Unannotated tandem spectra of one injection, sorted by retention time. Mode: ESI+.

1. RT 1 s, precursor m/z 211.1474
96.079 33
97.068 40
98.056 100
107.099 22
108.057 25
114.086 43
115.050 96
116.058 25
121.095 12
126.002 9
126.124 21
137.091 13
138.126 28
140.044 13
151.087 20
154.105 22
167.064 22
169.120 25
201.825 4

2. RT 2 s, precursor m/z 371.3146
101.054 100
106.062 50
107.081 26
111.047 20
128.943 36
261.751 14
295.087 35
309.814 18
313.146 36
324.880 15
328.051 35
329.058 34
331.907 11
335.296 30
345.757 18
346.092 82
346.235 7
351.059 35
353.076 48
354.280 48
356.304 41
361.204 32
363.970 35
369.247 39

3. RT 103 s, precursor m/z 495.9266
265.977 29
288.057 35
309.988 48
317.134 32
318.932 35
329.050 37
336.945 62
339.917 31
342.052 49
354.888 30
358.052 31
360.899 76
361.045 36
378.926 100
380.012 32
395.184 37
398.224 31
399.936 32
400.978 45
401.925 30
417.133 31
428.881 59
431.928 38
449.921 31
457.085 32
466.970 38
472.919 62
490.926 48

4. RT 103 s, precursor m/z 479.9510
136.920 28
300.045 23
308.916 62
321.943 32
324.893 56
338.970 26
344.932 38
347.958 25
362.933 51
363.940 35
366.157 38
367.943 73
378.933 100
383.999 24
385.951 25
391.136 29
402.988 28
403.942 25
416.932 23
424.973 27
432.925 34
438.124 24
438.912 61
440.153 24
456.973 43
457.943 24
472.908 49
477.894 25

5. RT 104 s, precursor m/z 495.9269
284.047 22
287.033 35
287.096 27
305.069 36
319.919 22
320.975 23
324.897 25
336.893 49
353.115 20
360.919 74
361.258 23
362.905 22
378.915 84
401.944 41
402.089 21
407.923 39
409.969 25
418.876 41
419.937 37
429.859 25
431.128 22
436.901 30
438.084 24
438.931 24
454.901 28
472.914 100
473.906 22
495.929 86

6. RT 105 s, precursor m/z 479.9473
134.014 20
136.919 46
315.983 23
320.926 31
324.893 61
342.910 27
344.897 24
360.916 60
362.950 100
367.968 22
368.993 21
372.056 23
372.928 26
378.930 76
382.967 26
386.091 33
395.906 21
396.921 22
399.940 22
401.952 64
421.884 24
430.878 23
433.892 27
439.087 21
456.925 46
457.937 45
472.913 54
474.924 23

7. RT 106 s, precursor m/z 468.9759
91.048 12
259.984 16
271.081 13
282.000 19
296.036 13
309.925 13
312.968 12
316.013 14
318.927 15
331.169 12
332.008 12
333.963 24
348.978 16
351.023 13
351.977 100
352.995 16
353.993 36
367.001 16
369.990 90
370.984 56
371.983 45
374.983 55
376.996 15
377.236 17
386.972 13
443.850 12
444.966 15
463.966 27

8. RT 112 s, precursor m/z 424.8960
288.915 100
326.916 8
346.335 7
422.701 7
423.289 39

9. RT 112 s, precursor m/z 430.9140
158.963 100
226.942 31
257.006 6
293.176 34
294.884 47
295.037 39
296.940 29
313.288 42
330.193 9
360.723 17
362.953 37
370.108 26
394.341 5
429.310 46

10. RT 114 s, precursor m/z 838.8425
112.899 17
294.953 19
295.963 17
296.946 17
356.974 18
357.069 18
362.938 21
378.922 18
430.916 100
433.058 31
444.875 16
498.900 98
504.876 23
552.797 16
566.882 34
567.859 20
568.837 29
570.975 17
621.841 20
625.911 20
626.842 20
634.911 23
635.855 18
697.174 16
702.876 24
703.872 35
704.945 21
829.129 18

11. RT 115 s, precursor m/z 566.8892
138.917 15
259.960 8
288.936 16
289.931 9
294.926 62
295.954 9
296.871 17
302.834 16
325.043 15
329.061 22
362.924 100
365.132 14
368.896 12
374.953 11
384.856 18
404.832 9
410.839 19
413.258 7
425.199 16
426.855 12
429.175 10
430.915 37
461.971 14
504.561 2
564.548 17

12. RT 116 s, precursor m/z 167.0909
84.953 10
89.048 9
94.997 3
96.042 97
103.089 11
107.055 12
122.067 100
123.077 16
127.077 9
139.098 56

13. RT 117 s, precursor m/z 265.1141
99.022 7
112.022 10
113.031 45
114.028 3
115.022 3
122.070 100
123.082 9
126.036 9
144.048 19
145.047 3

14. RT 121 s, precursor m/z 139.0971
93.052 49
94.060 43
95.056 23
97.072 16
103.044 29
104.038 5
109.050 11
110.061 20
111.049 19
121.040 41
122.054 100
125.959 4

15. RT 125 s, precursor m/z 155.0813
93.056 23
94.057 7
98.056 74
99.088 100
100.094 24
101.086 30
103.058 33
106.059 30
108.050 32
109.081 15
125.070 24
127.083 87
136.072 40
137.076 13
138.025 54
155.078 74

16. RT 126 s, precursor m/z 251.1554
81.039 3
93.042 7
94.060 6
95.053 6
96.048 4
102.089 23
104.056 3
106.073 6
107.053 10
108.061 8
109.063 7
110.068 88
111.061 4
112.073 11
114.097 2
118.055 4
121.063 4
122.070 100
123.076 88
124.087 54
125.087 4
129.055 2
136.067 6
138.100 2
144.048 4
223.147 15
224.155 4
249.115 5

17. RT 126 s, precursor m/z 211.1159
91.037 2
93.053 2
94.059 20
95.064 5
96.057 3
98.057 13
102.121 4
104.046 3
105.043 3
106.065 40
107.068 9
108.071 5
109.067 5
110.053 13
115.051 4
118.029 3
118.079 2
122.062 11
123.066 12
124.078 10
125.067 5
126.079 2
134.059 100
135.059 5
139.115 4
140.044 2
152.072 41
209.157 2

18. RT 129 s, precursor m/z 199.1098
94.023 13
95.082 25
96.047 13
97.074 12
98.051 14
102.082 14
106.059 9
108.078 18
109.025 7
109.093 13
111.055 100
115.049 5
119.057 21
120.075 10
122.971 3
123.084 77
129.066 15
130.080 18
135.091 16
136.051 21
137.075 20
142.059 12
143.135 5
148.078 15
153.110 9
153.968 6
179.943 5

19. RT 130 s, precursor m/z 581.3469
102.091 11
103.091 2
128.084 2
137.031 2
150.062 3
162.948 2
173.017 2
255.126 2
267.153 2
283.132 3
293.975 2
299.093 2
302.200 7
319.106 2
329.108 3
336.105 2
337.072 2
340.148 4
356.140 2
399.023 3
445.942 2
485.359 100
486.367 30
487.358 9
538.385 2

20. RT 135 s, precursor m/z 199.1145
92.046 43
95.055 40
98.076 67
102.047 37
103.060 90
106.043 26
107.052 67
110.051 25
112.093 40
113.041 35
115.069 39
116.086 40
117.052 47
121.073 32
122.084 46
123.105 50
125.074 53
126.124 25
130.072 100
133.069 41
139.074 25
143.068 32
153.119 35

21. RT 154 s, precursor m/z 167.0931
105.067 32
110.104 32
116.048 13
121.950 8
122.069 100
123.080 18
139.093 44
140.094 16

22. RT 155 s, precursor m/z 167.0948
96.078 10
107.083 8
108.056 17
109.024 15
111.982 12
122.075 100
123.061 14
139.126 15

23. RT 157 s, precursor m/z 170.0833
94.062 31
104.046 5
105.993 2
106.064 78
106.142 3
107.064 16
108.047 11
110.079 9
111.065 12
121.073 9
122.071 9
123.060 27
124.076 14
124.144 9
133.046 5
134.059 100
135.064 25
152.063 25
153.070 7
170.080 9

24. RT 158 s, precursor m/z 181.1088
93.042 10
94.060 22
96.069 10
98.013 10
101.069 16
103.084 8
104.071 10
105.012 8
107.068 10
108.055 15
109.066 15
110.065 100
112.038 10
118.068 7
121.081 13
122.068 62
123.080 5
124.040 4
136.083 14
139.089 21
140.096 8
146.057 7
163.100 10
164.063 19

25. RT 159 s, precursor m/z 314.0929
94.035 20
95.046 5
96.059 6
97.025 100
99.084 6
106.043 15
108.042 21
109.052 15
110.063 12
111.075 7
114.037 9
116.959 5
119.039 13
121.055 10
122.069 20
123.068 13
124.074 23
134.058 15
135.054 10
136.061 82
137.075 8
149.060 5
150.075 28
164.092 26
296.074 25
298.104 13
312.157 19
314.089 23

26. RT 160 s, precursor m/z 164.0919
93.034 78
94.046 65
95.036 67
96.053 76
100.071 100
105.046 39
106.059 34
107.043 31
108.046 27
109.037 10
110.066 46
118.032 16
118.934 8
119.054 43
119.143 14
120.058 33
121.047 91
122.054 63
123.070 33
124.051 52
125.059 14
130.998 7
134.004 7
136.053 19
146.077 23
149.068 23
162.072 20
164.089 100

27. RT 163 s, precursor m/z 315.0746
89.018 2
95.083 5
97.023 100
98.022 3
101.135 2
103.056 3
106.065 2
109.052 5
110.070 8
111.048 11
116.067 3
119.074 3
121.061 2
122.061 2
124.080 2
134.058 3
135.048 3
136.059 20
137.050 8
151.087 3
152.083 2
154.086 2
252.120 2
267.126 3
270.047 2
297.128 3
298.288 2
313.140 3

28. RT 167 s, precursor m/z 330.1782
94.046 53
96.060 62
97.028 93
97.986 58
101.103 71
108.036 51
109.068 58
119.070 53
121.056 69
122.061 80
123.076 72
125.062 48
130.078 54
132.102 58
134.065 94
135.052 68
136.070 98
138.059 48
147.062 95
150.070 62
152.068 100
153.098 67
171.035 54
261.010 48
266.011 53
270.126 53
294.029 56
301.123 89

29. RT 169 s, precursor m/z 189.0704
89.032 16
90.037 17
91.051 21
95.030 15
98.060 12
100.972 4
102.041 17
103.056 13
112.036 10
115.048 12
116.005 4
117.058 100
118.066 40
119.071 9
120.052 7
122.056 17
129.051 23
130.010 5
130.072 17
132.062 15
132.151 5
144.051 17
144.129 11
146.052 17
148.090 5
189.069 16

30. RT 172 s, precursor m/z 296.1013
94.052 22
98.059 46
99.093 13
103.049 22
105.042 27
107.056 25
109.067 42
110.043 25
114.091 13
121.965 13
133.000 20
136.069 19
155.077 12
167.050 12
185.038 17
235.176 8
260.074 29
263.921 7
264.165 73
268.122 23
269.101 19
273.108 19
276.129 14
277.230 7
278.094 60
279.120 13
294.105 16
296.104 100

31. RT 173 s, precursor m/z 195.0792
91.049 21
94.063 100
96.046 35
97.044 21
100.072 28
102.020 21
105.062 23
106.075 37
107.077 85
108.043 46
110.069 62
112.053 20
119.001 38
119.069 31
120.115 10
121.058 47
122.055 80
123.060 73
123.852 28
123.978 9
125.104 39
125.845 11
132.047 20
134.079 40
135.096 33
141.188 7
146.046 17
151.052 24

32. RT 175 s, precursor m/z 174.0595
89.033 3
91.050 12
92.049 3
101.036 8
102.043 100
103.050 70
104.053 9
105.052 3
117.056 16
118.060 9
119.054 2
128.048 44
129.050 31
130.063 95
131.068 9
146.060 70
147.061 5
174.056 57

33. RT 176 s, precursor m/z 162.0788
94.036 100
104.045 27
105.056 11
108.051 33
114.962 26
117.079 47
119.032 26
120.071 31
121.048 39
122.085 28
123.060 13
151.977 3

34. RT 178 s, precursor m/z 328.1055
97.023 38
103.048 8
106.077 9
107.048 9
108.012 8
109.064 8
110.080 16
122.041 8
123.062 15
125.083 12
126.021 26
127.088 11
130.058 22
146.115 8
150.078 68
151.082 13
192.108 11
217.254 9
262.113 16
280.039 9
283.054 9
287.044 18
292.105 10
302.095 9
309.114 57
310.100 100
312.091 16
328.108 93

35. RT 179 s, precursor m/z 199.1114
94.067 21
96.081 19
98.058 15
99.085 15
100.068 22
106.030 22
108.046 13
109.097 15
110.060 37
110.103 21
116.073 35
117.071 17
118.045 18
121.072 18
123.016 16
124.049 16
124.886 12
125.070 100
130.061 16
130.923 13
133.082 16
135.089 16
137.065 18
138.124 14
142.069 11
153.101 30
161.046 14
181.103 15

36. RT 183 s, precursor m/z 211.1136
94.061 26
95.059 4
96.075 12
104.043 6
105.046 4
106.063 75
107.067 16
108.043 8
109.055 3
110.061 7
115.055 4
116.057 3
117.051 2
122.069 3
123.070 7
124.077 19
133.078 3
134.057 100
135.060 12
140.069 15
151.085 5
152.073 60
153.073 6
193.100 3

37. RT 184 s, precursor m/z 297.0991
91.047 7
99.098 9
103.060 9
107.076 9
108.078 9
110.062 9
113.967 7
120.043 8
122.072 47
123.075 17
124.017 10
125.069 7
127.934 8
133.981 7
134.066 16
181.005 7
192.055 9
255.004 7
256.018 9
269.124 9
270.186 8
271.077 8
275.033 9
277.135 7
278.107 22
279.108 9
280.079 9
297.103 100

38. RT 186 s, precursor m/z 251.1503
93.041 23
94.040 5
95.055 5
105.041 3
107.057 6
108.056 3
109.063 3
110.069 100
111.067 12
114.012 3
119.043 3
122.065 4
123.068 3
124.065 2
143.067 2
219.119 2
251.152 16

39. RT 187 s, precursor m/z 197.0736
91.069 17
96.038 32
97.070 100
98.049 23
99.075 32
103.051 29
104.052 30
106.057 51
107.057 64
108.050 31
109.071 25
110.054 31
111.009 32
111.046 31
112.033 14
117.059 61
118.075 36
119.048 34
120.079 50
122.076 54
125.050 40
133.071 39
134.022 30
134.967 15
135.056 31
136.075 47
153.070 42
181.096 28

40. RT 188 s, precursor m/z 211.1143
94.062 13
95.065 3
96.078 8
106.064 37
107.071 6
108.056 2
109.047 3
110.061 4
115.054 3
123.064 8
124.071 14
134.059 100
135.062 11
140.070 16
151.086 3
152.071 79
153.074 9

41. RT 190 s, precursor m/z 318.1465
85.082 10
100.068 17
102.049 16
105.073 10
111.090 10
112.075 17
120.040 15
121.047 22
122.084 18
124.036 17
125.028 12
130.055 19
133.074 16
135.073 12
139.084 52
140.077 14
164.093 40
167.113 14
201.942 8
254.161 82
255.154 42
256.119 16
260.110 12
276.156 18
289.054 12
300.132 24
302.028 11
318.146 100

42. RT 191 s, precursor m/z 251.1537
93.040 12
94.045 3
95.057 4
110.070 100
111.067 6

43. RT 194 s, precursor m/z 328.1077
94.035 11
96.051 4
97.025 48
103.017 3
106.038 4
108.037 5
119.015 2
120.043 3
123.065 11
124.067 3
126.021 5
133.045 2
150.078 100
151.084 6
178.073 2
262.095 9
264.107 11
292.088 9
309.113 4
310.096 65
311.097 8
312.090 2
313.084 2
328.108 57

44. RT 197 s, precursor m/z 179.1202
91.051 65
93.071 3
94.072 4
97.999 4
102.042 3
103.046 8
104.052 25
105.066 13
106.071 4
108.064 4
109.005 4
110.056 4
115.050 9
117.056 7
118.062 100
119.068 71
120.069 4
121.059 3
122.066 4
127.076 4
130.062 3
131.052 4
132.074 4
134.098 95
135.086 10
145.068 4
161.119 3
177.090 4

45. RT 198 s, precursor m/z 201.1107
93.039 3
97.075 5
98.053 4
101.052 4
102.045 4
102.993 3
103.052 25
104.058 4
109.050 3
111.045 3
115.055 27
116.058 11
117.056 8
122.056 3
123.075 9
125.072 5
128.963 4
129.053 16
130.063 100
131.064 20
134.052 4
140.069 3
142.057 6
143.077 3
146.090 3
153.100 6
159.115 4
201.112 3

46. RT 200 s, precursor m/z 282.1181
94.031 72
95.055 16
96.044 33
105.032 28
106.041 28
107.065 16
108.042 48
119.029 16
123.065 71
133.050 31
136.051 20
137.041 15
139.105 22
149.925 10
150.074 100
151.084 22
263.081 10
264.089 20
265.162 19
266.096 20
266.203 22
280.123 31
282.121 62

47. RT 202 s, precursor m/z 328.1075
94.035 18
96.051 5
97.024 54
98.033 3
103.017 4
106.041 5
108.043 5
109.053 3
110.066 3
111.061 3
112.054 3
121.050 3
123.065 8
133.049 6
148.059 2
150.078 100
151.078 4
162.082 3
178.072 3
262.097 8
264.106 14
292.080 12
310.096 71
311.098 15
312.097 3
328.107 64

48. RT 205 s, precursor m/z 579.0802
110.063 11
134.090 12
179.116 10
267.150 11
271.032 10
271.993 11
276.698 10
282.155 10
294.141 11
299.013 18
299.113 10
312.006 13
317.022 21
319.143 13
334.987 100
335.988 16
336.137 9
336.980 64
339.182 10
340.034 17
351.994 17
376.012 27
378.010 18
455.161 10
515.059 10
543.110 38
544.110 26
562.217 10

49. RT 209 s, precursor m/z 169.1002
96.078 92
98.050 100
104.058 28
108.076 31
109.080 59
113.102 42
119.053 32
133.074 34
138.054 56
141.062 26
150.048 37

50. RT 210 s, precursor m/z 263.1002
97.126 1
107.050 16
109.086 3
110.069 3
112.018 2
115.017 3
116.044 3
119.042 5
120.054 2
122.065 9
123.083 2
125.075 2
126.054 1
130.035 2
133.065 5
136.066 3
139.099 1
147.070 6
151.090 2
158.076 2
161.128 1
167.087 7
170.075 3
183.106 3
197.139 1
259.794 2
261.088 2
263.098 100

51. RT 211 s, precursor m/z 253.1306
93.042 8
95.056 8
96.062 8
97.072 8
99.023 6
102.084 17
107.047 26
108.068 24
110.066 13
111.065 13
112.072 18
114.089 11
118.062 13
121.045 8
121.113 10
122.065 61
123.076 100
124.082 23
125.083 10
130.066 10
135.052 11
136.093 9
137.071 6
148.053 10
150.071 7
165.101 13
172.081 9
251.154 28

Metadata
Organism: Streptomyces
Acquired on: micrOTOF-Q II
Medium: A1 liquid medium
Setting: deep sea
Material: bacterial culture extract
Insecticidal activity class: C
Extract: ethyl acetate
Method: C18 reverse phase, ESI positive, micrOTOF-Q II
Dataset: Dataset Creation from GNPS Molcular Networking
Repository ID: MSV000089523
